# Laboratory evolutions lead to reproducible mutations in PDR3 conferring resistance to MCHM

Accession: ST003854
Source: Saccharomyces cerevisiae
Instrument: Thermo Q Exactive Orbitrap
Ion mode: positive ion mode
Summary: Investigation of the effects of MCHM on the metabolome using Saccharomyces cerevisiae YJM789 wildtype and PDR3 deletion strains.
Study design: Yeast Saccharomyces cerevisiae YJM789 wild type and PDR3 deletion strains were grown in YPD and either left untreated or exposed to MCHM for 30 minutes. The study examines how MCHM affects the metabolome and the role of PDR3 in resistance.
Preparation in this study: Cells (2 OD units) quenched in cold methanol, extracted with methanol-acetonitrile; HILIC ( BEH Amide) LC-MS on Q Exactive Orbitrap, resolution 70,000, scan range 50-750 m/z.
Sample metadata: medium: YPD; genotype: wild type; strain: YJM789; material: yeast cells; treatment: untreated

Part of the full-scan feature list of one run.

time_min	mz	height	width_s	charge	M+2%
3.17	72.938	2.8e5	21	-	-
3.17	409.890	2.7e5	8	-	-
3.17	83.040	2.4e5	3	-	-
3.17	200.974	2.2e5	18	-	-
3.17	273.949	1.9e5	14	-	-
3.18	110.017	1.5e6	7	-	-
3.18	190.112	1.2e6	4	-	-
3.18	117.028	4.7e5	12	-	-
3.18	414.214	3.3e5	6	-	-
3.18	196.787	2.7e5	6	-	-
3.19	194.975	1.9e6	4	-	-
3.19	102.510	1.7e6	4	-	-
3.19	116.015	1.4e6	4	-	-
3.19	130.522	1.2e6	16	-	-
3.19	156.593	9.6e5	5	-	-
3.19	93.505	7.5e5	4	-	-
3.19	104.508	5.8e5	5	-	-
3.19	94.503	5.7e5	4	-	-
3.19	149.953	5.5e5	4	-	-
3.19	249.458	5.0e5	4	-	-
3.19	408.543	5.0e5	3	3	-
3.19	235.640	4.0e5	3	-	-
3.19	175.492	3.8e5	8	-	-
3.19	162.985	3.6e5	4	-	-
3.19	317.507	2.9e5	5	-	-
3.19	197.013	2.4e5	18	-	-
3.19	115.517	2.3e5	3	-	-
3.19	114.517	2.3e5	18	-	-
3.19	196.994	2.2e5	23	-	-
3.19	154.967	2.2e5	26	-	-
3.19	110.033	1.9e5	18	-	-
3.21	195.994	2.5e6	30	-	-
3.21	115.016	2.1e6	4	-	-
3.21	103.508	9.9e5	4	-	-
3.21	251.167	7.8e5	5	-	-
3.21	215.803	5.8e5	3	-	-
3.21	192.124	5.6e5	5	-	-
3.21	167.780	5.2e5	3	-	-
3.21	143.092	3.4e5	3	-	-
3.21	108.023	3.2e5	10	-	-
3.21	285.156	2.9e5	3	-	-
3.21	258.187	2.7e5	6	-	-
3.21	266.166	2.6e5	3	-	-
3.21	200.992	2.2e5	5	-	-
3.21	147.971	1.9e5	16	-	-
3.22	142.590	2.6e6	4	-	-
3.22	146.981	1.2e6	16	-	-
3.22	280.812	9.4e5	4	3	-
3.22	223.161	6.9e5	3	-	-
3.22	252.163	4.2e5	4	-	-
3.22	247.130	3.7e5	5	-	-
3.22	149.110	3.2e5	6	-	-
3.22	499.267	2.9e5	3	-	-
3.22	227.643	1.7e5	6	-	-
3.23	208.653	1.7e6	5	2	-
3.23	279.165	1.4e6	5	3	-
3.23	194.650	1.3e6	6	2	-
3.23	199.132	1.2e6	4	-	-
3.23	418.243	4.1e5	3	-	-
3.23	213.135	3.9e5	3	-	-
3.23	139.438	3.7e5	3	-	-
3.23	130.102	2.7e5	3	-	-
3.23	189.980	2.5e5	26	-	-
3.23	230.168	1.8e5	3	-	-
3.25	430.684	6.5e5	3	-	-
3.25	173.117	6.1e5	6	-	-
3.25	453.234	5.6e5	3	-	-
3.25	222.656	5.1e5	5	-	-
3.25	573.910	4.8e5	3	-	-
3.25	490.580	4.4e5	6	3	-
3.25	277.656	3.1e5	8	-	-
3.25	256.645	3.1e5	10	-	-
3.25	119.014	3.0e5	20	-	-
3.25	273.174	2.7e5	6	-	-
3.25	192.988	2.6e5	7	-	-
3.25	63.045	2.5e5	7	-	-
3.25	457.237	2.3e5	4	-	-
3.25	161.002	1.7e5	3	-	-
3.26	218.985	2.5e6	16	-	-
3.26	123.046	2.2e6	8	-	-
3.26	312.943	2.1e6	7	-	-
3.26	255.944	1.9e6	6	-	-
3.26	130.509	1.8e6	18	-	-
3.26	171.006	1.5e6	8	-	-
3.26	271.917	1.2e6	6	-	-
3.26	84.960	1.2e6	6	-	-
3.26	121.040	1.2e6	8	-	-
3.26	113.534	1.0e6	6	-	-
3.26	260.002	1.0e6	34	-	-
3.26	83.518	1.0e6	6	-	-
3.26	146.500	9.7e5	6	-	-
3.26	166.028	9.4e5	25	-	-
3.26	154.486	9.0e5	7	-	-
3.26	123.546	8.9e5	8	-	-
3.26	190.505	8.6e5	8	-	-
3.26	163.491	8.2e5	7	-	-
3.26	112.036	6.5e5	7	-	-
3.26	82.020	6.5e5	5	-	-
3.26	240.162	6.5e5	7	-	-
3.26	106.029	6.0e5	10	-	-
3.26	169.991	5.8e5	6	-	-
3.26	376.532	5.4e5	4	-	-
3.26	260.925	5.1e5	9	-	-
3.26	56.966	4.9e5	7	-	-
3.26	103.533	4.8e5	9	-	-
3.26	340.834	4.7e5	2	-	-
3.26	178.997	4.7e5	6	-	-
3.26	200.985	4.7e5	11	-	-
3.26	259.171	4.4e5	6	-	-
3.26	226.146	4.3e5	10	-	-
3.26	186.792	4.3e5	4	-	-
3.26	191.089	4.2e5	8	-	-
3.26	154.005	4.2e5	7	-	-
3.26	125.046	3.8e5	7	-	-
3.26	126.542	3.7e5	9	-	-
3.26	167.506	3.6e5	8	-	-
3.26	158.453	3.4e5	5	-	-
3.26	109.042	3.4e5	9	-	-
3.26	103.035	3.4e5	9	-	-
3.26	246.659	3.3e5	10	-	-
3.26	181.491	2.9e5	7	-	-
3.26	82.519	2.9e5	8	-	-
3.26	260.675	2.8e5	10	-	-
3.26	193.492	2.7e5	13	-	-
3.26	177.958	2.6e5	13	-	-
3.26	212.033	2.6e5	8	-	-
3.26	159.025	2.5e5	5	-	-
3.26	83.072	2.5e5	27	-	-
3.26	86.061	2.5e5	48	-	-
3.26	176.083	2.4e5	9	-	-
3.26	198.491	2.3e5	17	-	-
3.26	170.576	2.3e5	10	-	-
3.26	225.030	2.2e5	10	-	-
3.26	242.956	1.7e5	4	-	-
3.26	124.046	1.7e5	6	-	-
3.27	145.515	2.3e6	19	1	-
3.27	70.013	1.8e6	7	-	-
3.27	185.024	1.8e6	7	-	-
3.27	151.039	1.8e6	6	-	-
3.27	171.553	1.6e6	8	-	-
3.27	155.505	1.6e6	6	-	-
3.27	120.542	1.6e6	6	-	-
3.27	91.028	1.4e6	8	-	-
3.27	102.038	1.3e6	9	-	-
3.27	227.045	1.1e6	7	-	-
3.27	143.061	1.1e6	7	-	-
3.27	336.155	9.5e5	3	3	-
3.27	151.023	9.1e5	20	-	-
3.27	143.997	8.2e5	6	-	-
3.27	192.999	7.6e5	7	-	-
3.27	218.975	6.7e5	30	-	-
3.27	104.533	6.6e5	8	-	-
3.27	248.995	6.5e5	26	-	-
3.27	79.019	6.1e5	9	-	-
3.27	106.050	6.0e5	19	-	-
3.27	168.011	5.8e5	8	-	-
3.27	143.011	5.7e5	8	-	-
3.27	288.919	5.7e5	9	-	-
3.27	162.547	5.4e5	7	-	-
3.27	167.515	5.3e5	5	-	-
3.27	237.176	4.9e5	6	-	-
3.27	144.992	4.7e5	9	-	-
3.27	260.011	4.5e5	10	-	-
3.27	70.511	4.4e5	9	-	-
3.27	576.302	4.3e5	5	2	-
3.27	125.535	4.2e5	9	-	-
3.27	177.091	4.2e5	10	-	-
3.27	273.955	3.6e5	4	-	-
3.27	120.045	3.3e5	6	-	-
3.27	213.019	2.9e5	5	-	-
3.27	112.535	2.9e5	4	-	-
3.27	214.918	2.8e5	5	-	-
3.27	211.479	2.8e5	5	-	-
3.27	129.979	2.7e5	7	-	-
3.27	79.516	2.5e5	10	-	-
3.27	116.002	2.4e5	6	-	-
3.27	100.531	2.4e5	6	-	-
3.27	231.971	2.0e5	21	-	-
3.27	115.035	2.0e5	6	-	-
3.27	236.995	1.5e5	6	-	-
3.27	315.976	1.5e5	3	-	-
3.29	103.032	2.2e6	9	-	-
3.29	384.537	6.3e5	6	3	-
3.29	132.552	6.1e5	7	-	-
3.29	193.974	4.8e5	27	-	-
3.29	118.047	4.5e5	8	-	-
3.29	205.515	4.4e5	7	-	-
3.29	92.523	4.4e5	10	-	-
3.29	109.035	3.9e5	6	-	-
3.29	102.049	3.9e5	10	-	-
3.29	414.550	3.5e5	11	-	-
3.29	191.023	3.5e5	16	-	-
3.29	122.542	3.4e5	10	-	-
3.29	167.007	3.1e5	5	-	-
3.29	181.040	2.9e5	7	-	-
3.29	129.555	2.1e5	6	-	-
3.29	106.992	2.1e5	7	-	-
3.29	80.989	1.9e5	10	-	-
3.29	122.528	1.6e5	6	-	-
3.29	150.059	1.4e5	6	-	-
3.30	436.715	1.3e6	4	2	-
3.30	90.056	1.3e6	12	-	-
3.30	116.071	1.1e6	13	-	-
3.30	120.066	1.1e6	13	-	-
3.30	166.087	9.4e5	13	-	-
3.30	304.128	6.9e5	4	-	-
3.30	157.029	5.9e5	7	-	-
3.30	495.912	5.1e5	5	3	-
3.30	205.435	4.7e5	3	-	-
3.30	366.212	4.0e5	3	-	-
3.30	201.645	3.8e5	8	-	-
3.30	185.104	2.9e5	6	-	-
3.30	184.003	2.9e5	14	-	-
3.30	358.513	2.7e5	6	-	-
3.30	131.553	2.6e5	5	-	-
3.30	146.016	1.5e5	6	-	-
3.31	310.155	1.5e6	6	3	-
3.31	102.038	1.1e6	14	-	-
3.31	739.359	9.2e5	3	3	-
3.31	187.642	5.2e5	6	-	-
3.31	464.728	5.0e5	5	2	-
3.31	102.040	4.7e5	7	-	-
3.31	479.580	4.4e5	3	3	-
3.31	564.258	3.8e5	3	2	-
3.31	387.187	3.2e5	4	-	-
3.33	82.023	1.5e6	9	-	-
3.33	353.193	1.0e6	5	3	-
3.33	564.508	5.4e5	3	-	-
3.33	390.173	5.3e5	3	-	-
3.33	328.502	5.3e5	3	-	-
3.33	462.569	4.8e5	4	3	-
3.33	297.476	4.0e5	3	-	-
3.33	221.114	1.9e5	10	-	-
3.33	110.009	1.5e5	14	-	-
3.34	331.518	1.3e6	4	3	-
3.34	568.617	6.9e5	4	3	-
3.34	453.555	5.4e5	2	-	-
3.34	350.691	4.5e5	4	-	-
3.34	419.883	4.4e5	4	-	-
3.34	582.241	3.7e5	3	-	-
3.34	348.837	3.3e5	4	-	-
3.34	209.624	3.0e5	3	-	-
3.34	111.024	2.7e5	18	-	-
3.35	357.513	2.0e6	4	3	-
3.35	496.774	1.9e6	4	2	-
3.35	102.030	9.6e5	3	-	-
3.35	480.908	6.2e5	4	3	-
3.35	730.015	5.1e5	4	3	-
3.35	462.540	3.8e5	10	-	-
3.35	557.500	3.6e5	3	-	-
3.35	195.622	3.3e5	3	-	-
3.35	222.463	3.3e5	3	-	-
3.35	230.449	3.1e5	6	-	-
3.35	229.148	2.7e5	3	-	-
3.35	184.486	2.3e5	13	-	-
3.35	84.045	2.1e5	51	-	-
3.35	179.098	2.0e5	6	-	-
3.35	504.728	1.9e5	6	-	-
3.35	160.965	1.3e5	39	-	-
3.37	329.834	2.3e6	4	3	-
3.37	242.617	2.2e6	6	2	-
3.37	244.133	1.6e6	4	3	-
3.37	315.486	8.3e5	5	3	-
3.37	162.437	7.8e5	6	-	-
3.37	358.525	7.1e5	4	3	-
3.37	365.696	6.9e5	4	2	-
3.37	494.247	5.6e5	4	2	-
3.37	535.765	3.5e5	4	-	-
3.37	472.726	2.8e5	4	-	-
3.37	114.067	2.6e5	10	-	-
3.37	178.991	2.2e5	10	-	-
3.37	173.030	2.0e5	35	-	-
3.37	287.147	1.6e5	6	-	-
3.37	177.977	1.6e5	14	-	-
3.37	168.484	1.4e5	34	-	-
3.38	328.174	1.4e6	4	3	-
3.38	473.237	9.4e5	4	3	-
3.38	166.114	9.2e5	5	-	-
3.38	491.757	5.6e5	5	2	-
3.38	492.571	5.4e5	3	3	-
3.38	245.143	4.1e5	6	-	-
3.38	458.728	2.5e5	3	-	-
3.38	230.635	2.0e5	3	-	-
3.38	585.602	1.5e5	4	3	-
3.38	112.535	1.3e5	7	-	-
3.38	115.060	1.1e5	6	-	-
3.39	138.108	2.4e6	5	-	-
3.39	152.111	1.8e6	6	2	-
3.39	259.146	6.9e5	5	-	-
3.39	129.595	6.1e5	5	-	-
3.39	306.155	5.8e5	5	3	-
3.39	163.764	3.6e5	3	-	-
3.39	275.208	3.1e5	4	-	-
3.39	138.609	2.9e5	4	-	-
3.39	235.627	2.9e5	4	-	-
3.39	244.793	2.6e5	4	-	-
3.39	303.214	1.9e5	4	-	-
3.39	202.635	1.7e5	6	-	-
3.41	216.632	8.0e5	5	-	-
3.41	202.629	6.3e5	4	-	-
3.41	362.844	5.1e5	4	-	-
3.41	173.626	4.3e5	5	-	-
3.41	217.794	3.6e5	3	-	-
3.41	187.630	3.6e5	5	-	-
3.41	188.632	2.7e5	6	-	-
3.41	372.180	2.6e5	3	-	-
3.41	326.187	1.8e5	6	-	-
3.41	261.037	1.5e5	35	-	-
3.42	322.150	7.7e5	4	3	-
3.42	112.520	4.0e5	5	-	-
3.42	207.111	3.9e5	5	-	-
3.42	478.568	3.3e5	3	-	-
3.42	193.114	2.7e5	6	-	-
3.42	422.513	2.6e5	4	-	-
3.42	182.112	2.6e5	6	-	-
3.42	272.664	2.3e5	3	-	-
3.42	300.159	2.2e5	4	-	-
3.42	328.916	1.6e5	38	-	-
3.43	333.506	2.4e5	4	-	-
3.43	166.618	2.2e5	6	-	-
3.43	482.720	1.9e5	3	-	-
3.43	243.027	1.4e5	23	-	-
3.45	407.937	7.0e5	6	2	-
3.45	543.581	4.3e5	4	3	-
3.45	246.133	2.3e5	8	-	-
3.45	181.624	2.1e5	5	-	-
3.45	180.622	2.1e5	5	-	-
3.45	195.627	1.8e5	4	-	-
3.45	120.025	1.3e5	6	-	-
3.45	192.988	1.3e5	7	-	-
3.45	146.016	1.2e5	19	-	-
3.46	83.059	7.0e5	20	-	-
3.46	408.188	6.7e5	5	-	-
3.46	377.511	4.0e5	4	-	-
3.46	206.619	2.4e5	4	-	-
3.46	504.237	1.8e5	3	-	-
3.46	271.812	1.7e5	3	-	-
3.46	125.083	1.2e5	8	-	-
3.46	276.897	1.1e5	3	-	-
3.46	145.170	9.5e4	10	-	-
3.47	132.035	5.6e5	18	-	-
3.47	253.141	3.4e5	6	-	-
3.47	407.214	2.9e5	4	-	-
3.47	411.936	1.8e5	5	-	-
3.47	193.930	1.4e5	37	-	-
3.47	270.954	1.2e5	30	-	-
3.47	188.979	9.3e4	9	-	-
3.47	116.002	8.9e4	6	-	-
3.49	94.547	7.7e5	18	-	-
3.49	213.614	3.1e5	4	-	-
3.49	202.510	1.7e5	17	-	-
3.49	176.014	1.6e5	32	-	-
3.49	115.558	1.4e5	29	-	-
3.49	285.168	1.4e5	6	-	-
3.49	172.996	9.7e4	11	-	-
3.49	275.258	9.3e4	8	-	-
3.50	605.062	3.0e5	7	-	-
3.50	112.520	2.7e5	5	-	-
3.50	197.012	1.1e5	30	-	-
3.50	301.951	9.8e4	8	-	-
3.50	236.957	8.3e4	7	-	-
3.51	127.039	8.4e5	3	-	-
3.51	255.461	6.9e5	6	3	-
3.51	162.547	4.8e5	3	-	-
3.51	604.811	3.4e5	7	2	-
3.51	336.168	3.1e5	4	-	-
3.51	155.082	2.4e5	3	-	-
3.51	145.050	1.9e5	12	-	-
3.51	112.087	1.5e5	7	-	-
3.51	158.081	1.5e5	14	-	-
3.51	120.081	1.2e5	31	-	-
3.51	176.516	1.2e5	5	-	-
3.51	199.181	1.0e5	16	-	-
3.51	150.059	9.1e4	6	-	-
3.53	234.178	2.3e5	69	-	-
3.53	75.056	1.2e5	35	-	-
3.53	212.149	9.2e4	5	-	-
3.54	199.030	1.1e6	62	-	-
3.54	608.810	6.9e5	6	2	-
3.54	102.038	5.6e5	18	-	-
3.54	489.982	5.2e5	8	-	-
3.54	489.731	5.2e5	11	-	-
3.54	608.559	4.6e5	8	2	-
3.54	652.639	3.7e5	13	3	-
3.54	604.560	3.4e5	6	-	-
3.54	347.169	2.7e5	3	-	-
3.54	304.175	2.3e5	5	-	-
3.54	462.555	1.5e5	5	-	-
3.54	242.983	1.4e5	36	-	-
3.54	122.082	1.2e5	41	-	-
3.54	117.028	1.0e5	9	-	-
3.54	85.068	9.9e4	14	-	-
3.54	110.004	9.8e4	14	-	-
3.55	262.173	2.4e5	67	-	-
3.55	418.886	2.1e5	6	3	-
3.55	314.416	2.0e5	3	-	-
3.55	121.072	1.3e5	32	-	-
3.55	259.154	1.3e5	33	-	-
3.55	290.022	1.2e5	7	-	-
3.57	238.373	3.5e5	9	-	-
